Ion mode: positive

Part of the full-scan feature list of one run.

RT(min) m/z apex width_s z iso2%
14.91 520.493 1.7e1 4 - -
14.91 617.558 8.2e0 3 - -
14.91 542.205 7.1e0 4 - -
14.92 101.072 3.7e1 19 - -
14.92 137.964 9.1e0 4 - -
14.93 496.488 2.0e1 5 - -
14.93 610.628 1.2e1 8 - -
14.93 494.812 1.0e1 4 - -
14.93 484.496 1.0e1 4 - -
14.93 140.957 8.1e0 4 - -
14.93 183.969 1.3e1 4 - -
14.93 102.506 1.0e1 3 - -
14.94 616.578 1.6e1 7 - -
14.94 494.491 1.3e1 3 - -
14.94 637.289 1.2e1 4 - -
14.95 244.886 2.0e1 5 - -
14.95 110.020 1.8e1 7 - -
14.95 554.572 1.5e1 5 - -
14.95 638.659 1.0e1 5 - -
14.96 447.252 3.8e1 6 - -
14.96 101.069 3.3e1 4 - -
14.96 100.959 1.6e1 9 - -
14.96 648.651 1.4e1 5 - -
14.96 601.413 8.1e0 3 - -
14.97 156.992 1.9e1 6 - -
14.97 592.573 1.6e1 5 - -
14.97 338.347 1.5e1 4 - -
14.98 223.992 5.0e1 5 - -
14.98 566.558 1.6e1 10 - -
14.98 928.248 8.7e0 5 - -
14.98 537.524 8.1e0 5 - -
14.98 690.712 8.1e0 5 - -
14.98 336.327 1.6e1 7 - -
14.98 182.192 1.2e1 4 - -
14.98 506.249 1.1e1 6 - -
14.99 829.489 2.1e1 3 - -
15.00 735.461 2.5e1 3 - -
15.00 638.292 7.1e0 4 - -
15.01 568.574 1.7e1 3 - -
15.01 512.519 1.5e1 5 - -
15.01 112.610 1.1e1 5 - -
15.01 660.632 1.1e1 5 - -
15.01 340.176 1.0e1 4 - -
15.02 580.594 2.0e1 6 - -
15.02 313.902 1.7e1 11 - -
15.02 113.520 1.4e1 6 - -
15.03 594.595 2.2e1 4 - -
15.03 550.532 2.2e1 4 - -
15.03 593.582 1.3e1 5 - -
15.03 247.877 1.3e1 6 - -
15.03 480.456 1.1e1 5 - -
15.03 110.919 8.5e0 4 - -
15.04 735.473 4.5e1 7 - -
15.04 520.479 1.9e1 4 - -
15.04 185.985 1.7e1 2 - -
15.04 544.490 1.2e1 9 - -
15.04 341.896 8.1e0 4 - -
15.05 578.565 2.4e1 5 - -
15.05 621.264 2.3e1 7 - -
15.05 581.581 1.3e1 5 - -
15.05 187.994 1.3e1 5 - -
15.06 608.617 2.0e1 5 - -
15.06 635.635 1.4e1 5 - -
15.06 149.034 6.1e0 6 - -
15.07 731.530 1.2e1 5 - -
15.07 102.510 1.1e1 15 - -
15.08 536.521 2.8e1 8 - -
15.08 482.464 1.9e1 4 - -
15.09 510.501 2.5e1 9 - -
15.09 101.967 1.6e1 11 - -
15.09 535.503 8.1e0 5 - -
15.09 187.984 8.1e0 7 - -
15.09 142.992 4.0e1 12 - -
15.09 114.020 3.0e1 5 - -
15.09 138.978 2.8e1 6 - -
15.09 505.253 2.4e1 5 - -
15.09 634.630 2.3e1 7 - -
15.09 637.307 1.5e1 6 - -
15.09 648.636 1.4e1 3 - -
15.09 172.985 1.1e1 5 - -
15.09 160.981 7.3e0 4 - -
15.10 550.543 2.3e1 6 - -
15.10 538.527 2.1e1 6 - -
15.10 560.544 1.6e1 4 - -
15.10 494.484 1.6e1 8 - -
15.10 632.613 1.5e1 3 - -
15.10 611.465 1.5e1 5 - -
15.11 117.964 2.6e1 9 - -
15.11 508.488 2.3e1 12 - -
15.11 113.962 1.3e1 5 - -
15.11 646.629 1.2e1 5 - -
15.11 149.025 8.1e0 4 - -
15.12 313.281 2.1e1 3 - -
15.12 498.508 1.6e1 5 - -
15.12 625.651 1.1e1 5 - -
15.12 525.540 1.0e1 4 - -
15.12 224.987 9.1e0 4 - -
15.12 111.600 7.2e0 7 - -
15.12 692.707 7.1e0 5 - -
15.13 178.996 1.3e1 9 - -
15.13 187.984 8.1e0 7 - -
15.14 101.009 3.4e1 9 - -
15.14 158.966 1.8e1 7 - -
15.14 594.577 1.8e1 6 - -
15.14 562.535 1.7e1 10 - -
15.14 927.245 1.4e1 3 - -
15.14 165.993 4.1e1 22 - -
15.14 620.621 2.2e1 5 - -
15.14 100.957 1.9e1 7 - -
15.15 101.506 3.1e1 3 - -
15.15 606.603 2.5e1 4 - -
15.15 612.484 1.1e1 3 - -
15.15 665.666 1.0e1 5 - -
15.16 522.502 2.5e1 6 - -
15.16 773.518 1.1e1 6 - -
15.17 313.909 1.9e1 5 - -
15.17 539.541 1.6e1 4 - -
15.17 565.549 1.6e1 2 - -
15.17 112.964 1.2e1 4 - -
15.18 564.552 2.6e1 3 - -
15.18 494.811 2.3e1 6 - -
15.19 617.421 3.5e1 4 - -
15.19 578.559 2.6e1 4 - -
15.19 566.575 2.5e1 8 - -
15.19 590.561 2.4e1 5 - -
15.19 117.962 2.4e1 9 - -
15.19 540.544 1.9e1 4 - -
15.20 660.619 2.7e1 4 - -
15.20 576.559 2.1e1 3 - -
15.20 635.632 1.4e1 4 - -
15.20 247.884 1.2e1 8 - -
15.20 532.481 1.2e1 3 - -
15.20 182.195 1.1e1 8 - -
15.20 682.693 9.1e0 4 - -
15.20 831.512 8.1e0 7 - -
15.20 560.518 1.9e1 4 - -
15.21 256.917 2.5e1 4 - -
15.21 599.410 2.0e1 3 - -
15.21 593.584 1.8e1 7 - -
15.21 638.648 1.6e1 5 - -
15.21 160.978 7.1e0 3 - -
15.22 113.968 2.1e1 11 - -
15.22 101.964 1.3e1 5 - -
15.22 296.134 1.1e1 4 - -
15.23 101.508 4.5e1 12 - -
15.23 110.019 3.2e1 23 - -
15.23 510.498 2.1e1 3 - -
15.23 103.961 1.9e1 6 - -
15.23 112.971 1.8e1 6 - -
15.23 111.640 1.1e1 4 - -
15.23 109.522 8.8e0 6 - -
15.24 145.957 4.4e1 6 - -
15.24 824.554 4.1e1 7 - -
15.24 138.980 3.2e1 4 - -
15.24 678.687 1.3e1 8 - -
15.24 178.994 9.1e0 4 - -
15.25 114.015 2.8e1 26 - -
15.25 102.506 1.7e1 11 - -
15.25 633.619 1.4e1 4 - -
15.25 224.996 1.1e1 3 - -
15.25 655.221 7.1e0 2 - -
15.25 453.792 3.9e1 15 - -
15.25 552.555 3.0e1 12 - -
15.25 156.990 2.3e1 6 - -
15.25 113.520 2.2e1 11 - -
15.25 505.254 1.5e1 4 - -
15.25 607.590 1.5e1 4 - -
15.26 146.984 2.7e1 22 - -
15.26 526.539 2.4e1 5 - -
15.26 102.131 1.8e1 8 - -
15.26 402.825 8.1e0 4 - -
15.27 566.560 2.7e1 7 - -
15.27 560.525 2.3e1 6 - -
15.27 272.121 1.5e1 3 - -
15.27 511.499 1.0e1 3 - -
15.27 499.510 8.7e0 3 - -
15.28 113.969 1.7e1 5 - -
15.28 549.522 1.6e1 5 - -
15.29 596.286 2.5e1 2 - -
15.29 586.538 1.8e1 5 - -
15.29 423.307 1.7e1 4 - -
15.29 532.503 1.6e1 5 - -
15.29 619.596 1.5e1 6 - -
15.29 506.459 1.2e1 5 - -
15.30 594.611 3.2e1 6 - -
15.30 103.956 2.1e1 4 - -
15.30 574.529 1.9e1 10 - -
15.31 245.885 4.6e1 5 - -
15.31 536.518 3.7e1 10 - -
15.31 580.567 3.1e1 4 - -
15.31 526.529 2.8e1 7 - -
15.31 565.556 2.5e1 4 - -
15.31 302.903 1.9e1 6 - -
15.31 147.949 1.2e1 4 - -
15.31 548.514 3.2e1 8 - -
15.31 338.345 3.0e1 17 - -
15.31 550.535 2.9e1 8 - -
15.31 604.590 2.0e1 3 - -
15.31 125.974 1.2e1 15 - -
15.31 136.025 1.0e1 8 - -
15.32 138.983 2.8e1 5 - -
15.32 286.905 2.0e1 5 - -
15.32 124.965 1.4e1 7 - -
15.33 617.420 4.4e1 5 - -
15.33 142.992 3.4e1 11 - -
15.33 167.987 1.8e1 5 - -
15.33 690.686 1.1e1 4 - -
15.34 101.011 4.5e1 33 - -
15.34 624.631 2.6e1 3 - -
15.34 828.541 2.3e1 6 - -
15.35 594.581 3.3e1 5 - -
15.35 620.607 2.4e1 11 - -
15.35 313.912 1.7e1 6 - -
15.36 244.886 1.9e1 11 - -
15.36 102.131 1.7e1 3 - -
15.36 518.482 1.6e1 8 - -
15.36 648.635 2.1e1 8 - -
15.36 110.958 8.9e0 4 - -
15.37 284.914 5.0e1 24 - -
15.37 621.622 2.0e1 6 - -
15.37 484.486 1.9e1 3 - -
15.37 549.523 1.9e1 5 - -
15.37 109.519 9.1e0 5 - -
15.38 688.671 1.3e1 5 - -
15.38 514.514 8.1e0 5 - -
15.39 103.960 1.9e1 8 - -
15.39 670.622 1.3e1 4 - -
15.40 146.978 2.7e1 5 - -
15.40 534.509 2.5e1 13 - -
15.40 574.542 2.3e1 6 - -
15.40 525.526 1.3e1 6 - -
15.40 573.524 1.3e1 4 - -
15.40 589.237 1.1e1 3 - -
15.40 154.966 7.1e0 5 - -
15.41 538.523 4.1e1 9 - -
15.41 334.310 3.4e1 7 - -
15.41 636.645 2.8e1 13 - -
15.41 646.627 2.2e1 10 - -
15.41 666.666 2.0e1 3 - -
15.41 547.502 1.2e1 7 - -
15.41 704.706 7.5e0 5 - -
15.41 131.534 6.1e0 4 - -
15.42 692.639 3.0e1 2 - -
15.42 510.504 2.7e1 5 - -
15.42 658.627 1.7e1 3 - -
15.42 117.962 2.4e1 6 - -
15.42 498.505 1.7e1 4 - -
15.42 617.592 1.3e1 5 - -
15.43 138.980 2.9e1 11 - -
15.43 522.497 2.7e1 3 - -
15.43 520.489 2.4e1 10 - -
15.43 560.520 2.2e1 5 - -
15.43 616.578 2.1e1 6 - -
15.43 635.631 1.5e1 6 - -
15.43 436.371 1.2e1 5 - -
15.43 172.989 9.1e0 3 - -
15.44 605.583 2.2e1 7 - -
15.44 553.546 2.2e1 5 - -
15.44 686.646 1.7e1 4 - -
15.44 651.653 1.5e1 5 - -
15.44 188.980 1.0e1 4 - -
15.45 536.518 4.1e1 4 1 -
15.45 580.585 3.2e1 5 - -
15.45 569.575 1.3e1 5 - -
15.45 113.518 1.2e1 4 - -
15.45 647.635 1.1e1 8 - -
15.45 654.573 1.1e1 5 - -
15.45 726.644 7.6e0 3 - -
15.46 606.599 5.0e1 4 - -
15.46 593.585 2.4e1 6 - -
15.46 102.129 2.3e1 6 - -
15.46 546.506 2.1e1 9 - -
15.47 165.994 3.3e1 4 - -
15.47 100.958 1.7e1 4 - -
15.47 511.505 1.2e1 5 - -
15.47 102.095 1.2e1 4 - -
15.47 146.981 3.3e1 9 - -
15.47 590.566 2.9e1 5 - -
15.47 522.511 2.4e1 3 - -
15.47 105.956 1.0e1 3 - -
15.48 523.512 1.4e1 6 - -
15.48 383.270 1.4e1 3 - -
15.49 591.565 1.9e1 7 - -
15.49 258.900 1.2e1 4 - -
15.49 149.022 1.0e1 4 - -
15.50 103.960 2.1e1 6 - -
15.50 928.239 1.4e1 6 - -
15.50 228.199 1.2e1 4 - -
15.50 452.406 7.3e0 6 - -
15.51 142.993 2.9e1 6 - -
15.51 453.796 2.8e1 3 - -
15.51 496.484 2.1e1 5 - -
15.52 566.557 4.8e1 14 - -
15.52 560.510 2.2e1 4 - -
15.52 547.497 1.3e1 4 - -
15.52 137.964 1.1e1 14 - -
15.52 301.139 9.1e0 4 - -
15.53 223.990 5.0e1 13 1 -
15.53 506.474 2.4e1 10 - -
15.53 549.509 2.0e1 3 - -
15.53 563.534 1.6e1 3 - -
15.53 313.907 1.2e1 3 - -
15.53 102.509 1.1e1 10 - -
15.53 568.568 2.7e1 6 - -
15.53 334.317 2.3e1 4 - -
15.53 581.585 2.2e1 8 - -
15.53 652.683 1.8e1 7 - -
15.54 604.588 3.5e1 5 - -
15.54 548.510 2.9e1 10 - -
15.54 595.596 1.7e1 3 - -
15.54 519.473 9.1e0 10 - -
15.55 618.593 2.6e1 10 - -
15.55 498.502 1.9e1 5 - -
15.56 646.628 2.6e1 7 - -
15.56 525.522 2.0e1 6 - -
15.56 555.557 1.7e1 6 - -
15.56 100.960 1.6e1 3 - -
15.57 758.562 2.1e1 6 - -
15.57 928.252 1.5e1 4 - -
15.57 136.021 1.1e1 4 - -
15.58 562.537 3.4e1 5 - -
15.58 101.011 2.9e1 13 - -
15.58 574.534 2.2e1 8 - -
15.58 147.945 2.0e1 5 - -
15.58 145.960 3.9e1 9 - -
15.58 574.539 2.8e1 5 - -
15.58 596.624 2.7e1 4 - -
15.58 114.017 2.1e1 13 - -
15.58 635.645 1.7e1 5 - -
15.58 101.967 1.1e1 5 - -
15.59 524.517 3.3e1 19 - -
15.59 165.991 2.6e1 3 - -
15.59 649.406 2.4e1 4 - -
15.60 578.567 4.5e1 5 - -
15.60 633.418 3.7e1 7 - -
15.60 594.596 3.3e1 5 - -
15.60 593.585 3.2e1 5 - -
15.60 645.617 1.7e1 6 - -
15.60 570.473 1.4e1 6 - -
15.60 528.546 1.2e1 5 - -
15.60 521.496 1.1e1 4 - -
15.61 145.956 3.5e1 21 - -
15.61 623.621 2.7e1 7 - -
15.61 579.561 2.0e1 5 - -
15.61 316.200 1.5e1 5 - -
15.61 615.572 1.0e1 4 - -
15.62 552.546 4.7e1 16 - -
15.62 592.575 4.1e1 15 - -
15.62 315.196 2.5e1 3 - -
15.62 381.248 2.5e1 3 - -
15.62 759.577 1.3e1 4 - -
15.62 513.524 1.2e1 4 - -
15.63 142.993 2.8e1 13 - -
15.63 113.969 1.1e1 6 - -
15.63 188.979 6.1e0 4 - -
15.64 706.707 1.9e1 5 - -
15.64 610.631 2.5e1 6 - -
15.64 512.518 2.2e1 6 - -
15.64 302.892 7.1e0 4 - -
15.65 146.986 3.4e1 6 - -
15.65 522.497 2.7e1 2 - -
15.65 616.418 1.9e1 4 - -
15.65 584.611 1.8e1 4 - -
15.65 182.189 1.7e1 4 - -
15.65 494.805 1.7e1 9 - -
15.65 569.590 1.4e1 4 - -
15.66 186.984 3.8e1 14 - -
15.66 576.561 3.8e1 5 - -
15.66 548.520 3.7e1 5 - -
15.66 676.656 2.0e1 5 - -
15.66 614.532 1.9e1 3 - -
15.66 546.501 1.7e1 5 - -
15.66 537.512 1.7e1 5 - -
15.66 539.534 1.6e1 4 - -
15.67 604.580 4.7e1 11 - -
15.67 927.241 1.9e1 6 - -
15.67 102.506 9.1e0 4 - -
15.67 568.433 7.1e0 3 - -
15.68 509.476 1.8e1 5 - -
15.68 183.963 1.0e1 7 - -
15.69 576.544 3.3e1 5 - -
15.69 702.685 1.3e1 7 - -
15.69 136.022 1.1e1 5 - -
15.69 146.982 2.9e1 8 - -
15.69 619.590 2.8e1 4 - -
15.69 588.540 2.6e1 7 - -
15.69 565.550 2.0e1 4 - -
15.69 567.447 1.9e1 3 - -
15.69 182.193 1.7e1 3 - -
15.69 429.406 1.5e1 4 - -
15.69 110.016 1.5e1 3 - -
15.69 100.961 1.3e1 6 - -
15.69 117.960 1.3e1 5 - -
15.69 241.892 1.3e1 3 - -
15.69 111.688 8.7e0 4 - -
15.70 574.531 2.7e1 3 - -
15.70 644.609 2.6e1 5 - -
15.70 170.103 1.4e1 7 - -
15.71 765.431 1.4e1 4 - -
15.72 105.960 8.1e0 6 - -
